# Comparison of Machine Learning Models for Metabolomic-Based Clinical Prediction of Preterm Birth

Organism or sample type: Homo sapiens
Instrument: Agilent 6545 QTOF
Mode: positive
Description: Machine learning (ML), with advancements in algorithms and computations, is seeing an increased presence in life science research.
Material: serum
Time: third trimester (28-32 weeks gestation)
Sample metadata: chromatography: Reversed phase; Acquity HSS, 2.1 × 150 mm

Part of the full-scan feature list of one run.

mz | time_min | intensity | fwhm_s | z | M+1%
190.053 | 1.26 | 6.5e2 | 3 | - | -
574.291 | 1.26 | 6.2e2 | 2 | - | -
293.170 | 1.26 | 5.8e2 | 2 | - | -
219.134 | 1.26 | 5.5e2 | 3 | - | -
245.150 | 1.26 | 5.5e2 | 5 | - | -
220.118 | 1.27 | 4.3e3 | 4 | 1 | 11
95.049 | 1.27 | 3.4e3 | 3 | - | -
218.103 | 1.27 | 2.7e3 | 4 | - | -
318.118 | 1.27 | 2.4e3 | 2 | 1 | 16
190.107 | 1.27 | 2.3e3 | 4 | - | -
293.243 | 1.27 | 2.2e3 | 3 | 1 | 18
218.174 | 1.27 | 1.9e3 | 5 | - | -
104.053 | 1.27 | 1.9e3 | 3 | - | -
148.097 | 1.27 | 1.9e3 | 3 | - | -
236.999 | 1.27 | 1.7e3 | 5 | - | -
302.120 | 1.27 | 1.7e3 | 4 | 1 | 21
208.154 | 1.27 | 1.6e3 | 4 | - | -
184.094 | 1.27 | 1.5e3 | 4 | - | -
146.092 | 1.27 | 1.5e3 | 6 | - | -
388.229 | 1.27 | 1.4e3 | 3 | - | -
152.032 | 1.27 | 1.4e3 | 4 | - | -
172.133 | 1.27 | 1.4e3 | 4 | - | -
216.097 | 1.27 | 1.4e3 | 3 | - | -
191.020 | 1.27 | 1.3e3 | 4 | - | -
153.065 | 1.27 | 1.3e3 | 5 | - | -
200.164 | 1.27 | 1.3e3 | 4 | - | -
110.070 | 1.27 | 1.2e3 | 5 | - | -
232.118 | 1.27 | 1.2e3 | 4 | - | -
260.112 | 1.27 | 1.2e3 | 3 | - | -
128.070 | 1.27 | 1.1e3 | 4 | - | -
166.085 | 1.27 | 1.1e3 | 5 | - | -
254.125 | 1.27 | 9.8e2 | 2 | - | -
140.040 | 1.27 | 9.7e2 | 14 | - | -
312.110 | 1.27 | 9.7e2 | 3 | - | -
348.164 | 1.27 | 9.6e2 | 2 | - | -
328.222 | 1.27 | 9.1e2 | 4 | - | -
246.097 | 1.27 | 8.9e2 | 3 | - | -
299.195 | 1.27 | 8.7e2 | 3 | - | -
259.128 | 1.27 | 8.3e2 | 3 | - | -
439.328 | 1.27 | 8.3e2 | 3 | - | -
172.169 | 1.27 | 8.2e2 | 4 | - | -
216.122 | 1.27 | 8.0e2 | 3 | - | -
267.058 | 1.27 | 7.8e2 | 3 | - | -
275.123 | 1.27 | 7.5e2 | 3 | - | -
315.190 | 1.27 | 7.5e2 | 3 | - | -
288.202 | 1.27 | 7.1e2 | 3 | - | -
170.118 | 1.27 | 6.7e2 | 4 | - | -
234.097 | 1.27 | 6.5e2 | 4 | - | -
337.062 | 1.27 | 6.3e2 | 2 | - | -
266.159 | 1.27 | 6.2e2 | 2 | - | -
103.054 | 1.27 | 6.1e2 | 2 | - | -
56.049 | 1.27 | 5.9e2 | 3 | - | -
217.125 | 1.27 | 5.5e2 | 2 | - | -
156.077 | 1.27 | 5.5e2 | 3 | - | -
113.107 | 1.27 | 3.9e3 | 3 | 1 | 8
198.074 | 1.27 | 3.9e3 | 6 | 1 | 8
213.123 | 1.27 | 3.7e3 | 5 | - | -
102.091 | 1.27 | 3.3e3 | 4 | - | -
160.108 | 1.27 | 3.3e3 | 5 | 1 | 10
174.113 | 1.27 | 3.2e3 | 5 | - | -
124.086 | 1.27 | 3.1e3 | 5 | - | -
260.160 | 1.27 | 3.1e3 | 3 | 1 | 15
138.091 | 1.27 | 3.1e3 | 4 | - | -
344.133 | 1.27 | 2.8e3 | 3 | 1 | 15
153.040 | 1.27 | 2.5e3 | 4 | - | -
186.112 | 1.27 | 2.1e3 | 4 | - | -
198.112 | 1.27 | 1.6e3 | 6 | - | -
186.149 | 1.27 | 1.6e3 | 5 | - | -
110.059 | 1.27 | 1.5e3 | 5 | - | -
176.092 | 1.27 | 1.5e3 | 4 | - | -
125.071 | 1.27 | 1.3e3 | 4 | - | -
241.154 | 1.27 | 1.2e3 | 8 | - | -
175.118 | 1.27 | 1.1e3 | 6 | - | -
96.044 | 1.27 | 1.1e3 | 4 | - | -
326.121 | 1.27 | 8.8e2 | 3 | - | -
156.102 | 1.27 | 8.8e2 | 3 | - | -
269.160 | 1.27 | 8.8e2 | 4 | - | -
217.098 | 1.27 | 8.7e2 | 4 | - | -
187.109 | 1.27 | 8.2e2 | 3 | - | -
233.149 | 1.27 | 7.9e2 | 4 | - | -
172.096 | 1.27 | 7.5e2 | 5 | - | -
318.079 | 1.27 | 6.9e2 | 4 | - | -
234.133 | 1.27 | 6.8e2 | 4 | - | -
100.076 | 1.27 | 6.8e2 | 5 | - | -
303.031 | 1.27 | 6.3e2 | 4 | - | -
196.096 | 1.27 | 6.3e2 | 4 | - | -
204.124 | 1.27 | 6.1e2 | 8 | - | -
214.108 | 1.27 | 5.9e2 | 4 | - | -
226.107 | 1.27 | 5.8e2 | 6 | - | -
225.123 | 1.27 | 5.5e2 | 4 | - | -
263.110 | 1.28 | 3.4e3 | 8 | 1 | 13
144.102 | 1.28 | 2.3e3 | 5 | - | -
152.070 | 1.28 | 1.4e3 | 5 | - | -
246.143 | 1.28 | 1.3e3 | 3 | - | -
296.123 | 1.28 | 1.3e3 | 3 | - | -
210.111 | 1.28 | 1.1e3 | 4 | - | -
116.106 | 1.28 | 1.1e3 | 4 | - | -
174.992 | 1.28 | 1.1e3 | 7 | - | -
113.032 | 1.28 | 9.8e2 | 12 | - | -
190.143 | 1.28 | 8.5e2 | 4 | - | -
204.159 | 1.28 | 7.8e2 | 4 | - | -
233.099 | 1.28 | 7.6e2 | 8 | - | -
248.112 | 1.28 | 7.5e2 | 4 | - | -
323.027 | 1.28 | 7.1e2 | 6 | - | -
140.142 | 1.28 | 5.6e2 | 3 | - | -
188.128 | 1.28 | 3.9e3 | 5 | - | -
180.101 | 1.28 | 3.8e3 | 4 | 1 | 10
311.195 | 1.28 | 1.6e3 | 5 | 1 | 18
143.032 | 1.28 | 1.3e3 | 7 | - | -
198.148 | 1.28 | 1.2e3 | 5 | - | -
217.068 | 1.28 | 9.4e2 | 13 | - | -
117.054 | 1.28 | 7.2e2 | 5 | - | -
114.055 | 1.28 | 6.5e2 | 2 | - | -
226.045 | 1.28 | 6.0e2 | 6 | - | -
315.001 | 1.28 | 5.9e2 | 6 | - | -
149.080 | 1.28 | 5.5e2 | 6 | - | -
276.143 | 1.29 | 2.7e3 | 5 | 1 | 13
295.158 | 1.29 | 8.5e2 | 6 | - | -
337.146 | 1.29 | 8.0e2 | 9 | - | -
111.053 | 1.29 | 1.1e3 | 5 | - | -
162.017 | 1.29 | 9.9e2 | 8 | - | -
170.012 | 1.29 | 7.7e2 | 8 | - | -
89.070 | 1.30 | 3.5e3 | 5 | - | -
172.040 | 1.30 | 1.0e3 | 7 | - | -
186.074 | 1.30 | 6.4e2 | 5 | - | -
246.139 | 1.30 | 5.5e2 | 3 | - | -
184.057 | 1.31 | 6.7e2 | 9 | - | -
221.033 | 1.31 | 2.8e3 | 8 | - | -
235.000 | 1.31 | 6.6e2 | 6 | - | -
244.994 | 1.32 | 2.7e3 | 6 | - | -
337.041 | 1.32 | 1.4e3 | 12 | - | -
126.053 | 1.32 | 1.1e3 | 9 | - | -
176.550 | 1.32 | 5.6e2 | 7 | - | -
193.974 | 1.32 | 7.8e2 | 7 | - | -
357.007 | 1.33 | 6.8e2 | 6 | - | -
176.029 | 1.34 | 6.9e2 | 7 | - | -
159.063 | 1.36 | 3.6e3 | 6 | - | -
261.094 | 1.36 | 9.5e2 | 8 | - | -
259.025 | 1.36 | 7.5e2 | 13 | - | -
157.142 | 1.37 | 1.0e3 | 9 | - | -
215.069 | 1.38 | 8.8e2 | 7 | - | -
137.019 | 1.39 | 6.9e2 | 15 | - | -
176.066 | 1.40 | 9.8e2 | 7 | - | -
154.085 | 1.41 | 9.3e2 | 14 | - | -
187.094 | 1.41 | 5.7e2 | 5 | - | -
217.104 | 1.43 | 1.9e3 | 7 | - | -
269.054 | 1.43 | 1.9e3 | 14 | - | -
131.930 | 1.44 | 5.8e2 | 16 | - | -
86.518 | 1.47 | 3.6e3 | 16 | - | -
94.504 | 1.47 | 1.3e3 | 15 | - | -
191.972 | 1.47 | 6.5e2 | 13 | - | -
188.000 | 1.47 | 1.1e3 | 15 | - | -
219.018 | 1.47 | 1.0e3 | 5 | - | -
66.004 | 1.48 | 1.7e3 | 17 | - | -
117.055 | 1.48 | 1.4e3 | 5 | - | -
199.058 | 1.48 | 1.3e3 | 25 | - | -
211.069 | 1.48 | 7.4e2 | 7 | - | -
240.084 | 1.49 | 1.8e3 | 6 | - | -
154.030 | 1.49 | 9.9e2 | 5 | - | -
228.084 | 1.49 | 1.0e3 | 7 | - | -
225.060 | 1.49 | 8.8e2 | 5 | - | -
88.932 | 1.49 | 5.7e2 | 15 | - | -
276.217 | 1.50 | 2.9e3 | 16 | 1 | 16
224.128 | 1.50 | 1.3e3 | 7 | - | -
215.053 | 1.50 | 2.5e3 | 7 | - | -
176.029 | 1.50 | 5.8e2 | 7 | - | -
85.498 | 1.50 | 5.7e2 | 18 | - | -
249.028 | 1.51 | 9.5e2 | 5 | - | -
246.106 | 1.51 | 8.3e2 | 6 | - | -
154.047 | 1.52 | 3.7e3 | 13 | - | -
143.118 | 1.52 | 2.5e3 | 6 | - | -
215.089 | 1.52 | 1.2e3 | 6 | - | -
162.998 | 1.52 | 6.5e2 | 5 | - | -
186.149 | 1.52 | 6.3e2 | 7 | - | -
137.046 | 1.53 | 1.8e3 | 9 | - | -
327.191 | 1.53 | 8.1e2 | 9 | - | -
240.123 | 1.53 | 7.4e2 | 5 | - | -
269.185 | 1.53 | 6.9e2 | 17 | - | -
250.104 | 1.55 | 1.0e3 | 5 | - | -
196.096 | 1.55 | 1.0e3 | 7 | - | -
152.032 | 1.55 | 7.4e2 | 6 | - | -
187.094 | 1.55 | 5.7e2 | 7 | - | -
291.070 | 1.55 | 3.6e3 | 5 | - | -
316.136 | 1.55 | 2.2e3 | 6 | - | -
154.084 | 1.55 | 2.2e3 | 4 | - | -
295.158 | 1.55 | 1.1e3 | 10 | - | -
282.191 | 1.55 | 8.2e2 | 5 | - | -
232.027 | 1.55 | 6.8e2 | 6 | - | -
217.155 | 1.57 | 6.1e2 | 4 | - | -
176.066 | 1.57 | 3.5e3 | 6 | - | -
280.092 | 1.57 | 9.2e2 | 7 | - | -
262.097 | 1.58 | 1.7e3 | 6 | - | -
86.060 | 1.58 | 1.1e3 | 5 | - | -
109.076 | 1.58 | 1.0e3 | 5 | - | -
163.048 | 1.58 | 6.1e2 | 6 | - | -
312.119 | 1.58 | 5.8e2 | 6 | - | -
216.055 | 1.59 | 8.1e2 | 7 | - | -
155.082 | 1.59 | 3.6e3 | 6 | 1 | 9
128.071 | 1.59 | 1.8e3 | 7 | - | -
365.141 | 1.60 | 7.5e2 | 9 | - | -
